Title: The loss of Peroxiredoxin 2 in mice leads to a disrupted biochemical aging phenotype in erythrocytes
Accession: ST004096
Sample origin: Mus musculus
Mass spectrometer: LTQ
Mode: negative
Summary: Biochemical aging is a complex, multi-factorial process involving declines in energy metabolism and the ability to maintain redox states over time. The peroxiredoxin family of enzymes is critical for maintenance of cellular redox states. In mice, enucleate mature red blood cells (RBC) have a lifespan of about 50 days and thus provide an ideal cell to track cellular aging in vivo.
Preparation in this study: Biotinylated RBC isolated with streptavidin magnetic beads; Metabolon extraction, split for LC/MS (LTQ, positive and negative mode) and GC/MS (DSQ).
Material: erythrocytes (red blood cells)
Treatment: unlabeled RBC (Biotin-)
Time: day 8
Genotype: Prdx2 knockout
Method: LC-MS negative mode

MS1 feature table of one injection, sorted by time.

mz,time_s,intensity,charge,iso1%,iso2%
472.4,325,5.6e3,-,-,-
379.1,325,5.3e3,-,-,-
428.3,325,5.2e3,-,-,-
632.8,325,3.6e3,-,-,-
633.8,325,3.4e3,-,-,-
683.3,325,3.2e3,-,-,-
580.4,325,3.0e3,-,-,-
640.6,325,2.8e3,-,-,-
894.3,325,2.5e3,-,-,-
464.4,325,1.2e4,-,-,-
570.3,325,1.1e4,-,-,-
391.1,325,1.1e4,-,-,-
419.5,325,8.6e3,-,-,-
653.5,325,8.6e3,-,-,-
526.6,325,8.3e3,-,-,-
736.3,325,8.0e3,-,-,-
848.2,325,7.1e3,-,-,-
694.9,325,7.0e3,-,-,-
438.6,325,6.5e3,-,-,-
768.4,325,6.5e3,-,-,-
599.2,325,6.3e3,-,-,-
361.3,325,6.1e3,-,-,-
362.4,325,6.0e3,-,-,-
244.2,325,5.8e3,-,-,-
485.4,325,4.9e3,-,-,-
226.2,325,4.3e3,-,-,-
739.6,325,4.0e3,1,69,-
782.5,325,2.6e3,-,-,-
607.8,326,1.2e4,-,-,-
582.1,326,1.2e4,-,-,-
374.4,326,1.2e4,-,-,-
533.2,326,1.0e4,-,-,-
635.6,326,9.7e3,-,-,-
515.3,326,9.0e3,-,-,-
492.5,326,6.8e3,-,-,-
493.5,326,6.1e3,-,-,-
586.5,326,5.7e3,-,-,-
587.5,326,4.5e3,-,-,-
682.1,326,4.5e3,-,-,-
609.8,326,4.3e3,-,-,-
885.4,326,3.9e3,-,-,-
605.3,326,3.7e3,-,-,-
594.4,326,3.5e3,-,-,-
260.1,326,3.4e3,-,-,-
687.6,326,3.1e3,-,-,-
776.6,326,3.0e3,-,-,-
557.3,326,1.2e4,-,-,-
670.5,326,9.7e3,-,-,-
637.7,326,9.6e3,-,-,-
432.2,326,8.0e3,-,-,-
695.6,326,7.6e3,-,-,-
763.6,326,7.1e3,-,-,-
662.6,326,6.6e3,-,-,-
462.5,326,6.5e3,-,-,-
451.0,326,6.5e3,-,-,-
845.7,326,5.9e3,-,-,-
375.4,326,5.4e3,-,-,-
642.6,326,4.8e3,-,-,-
779.1,326,4.4e3,-,-,-
562.6,326,3.5e3,-,-,-
156.1,326,2.8e3,-,-,-
342.4,326,7.5e3,-,-,-
766.5,326,7.3e3,-,-,-
651.7,326,6.7e3,-,-,-
296.4,326,6.6e3,-,-,-
170.3,326,5.7e3,-,-,-
732.6,326,5.6e3,-,-,-
610.7,326,5.0e3,-,-,-
434.8,326,3.3e3,-,-,-
441.3,327,1.3e4,-,-,-
228.5,327,1.3e4,-,-,-
337.4,327,1.0e4,-,-,-
496.4,327,1.0e4,-,-,-
694.5,327,7.8e3,-,-,-
194.1,327,6.1e3,-,-,-
454.4,327,5.6e3,-,-,-
220.4,327,5.3e3,-,-,-
458.3,327,5.3e3,-,-,-
793.4,327,5.1e3,-,-,-
322.5,327,3.7e3,-,-,-
618.9,327,3.3e3,-,-,-
617.9,327,3.3e3,-,-,-
882.5,327,3.0e3,-,-,-
477.2,327,9.0e3,-,-,-
413.9,327,8.4e3,-,-,-
153.2,327,7.4e3,-,-,-
495.4,327,5.5e3,-,-,-
598.6,327,4.7e3,-,-,-
416.4,327,4.4e3,-,-,-
455.4,328,1.2e4,-,-,-
440.3,328,1.0e4,-,-,-
571.4,328,1.0e4,-,-,-
471.2,328,8.7e3,-,-,-
638.6,328,6.5e3,-,-,-
751.5,328,4.1e3,-,-,-
856.4,328,3.1e3,-,-,-
790.6,328,1.1e4,-,-,-
413.1,328,1.0e4,-,-,-
442.4,328,9.8e3,-,-,-
290.0,328,6.5e3,-,-,-
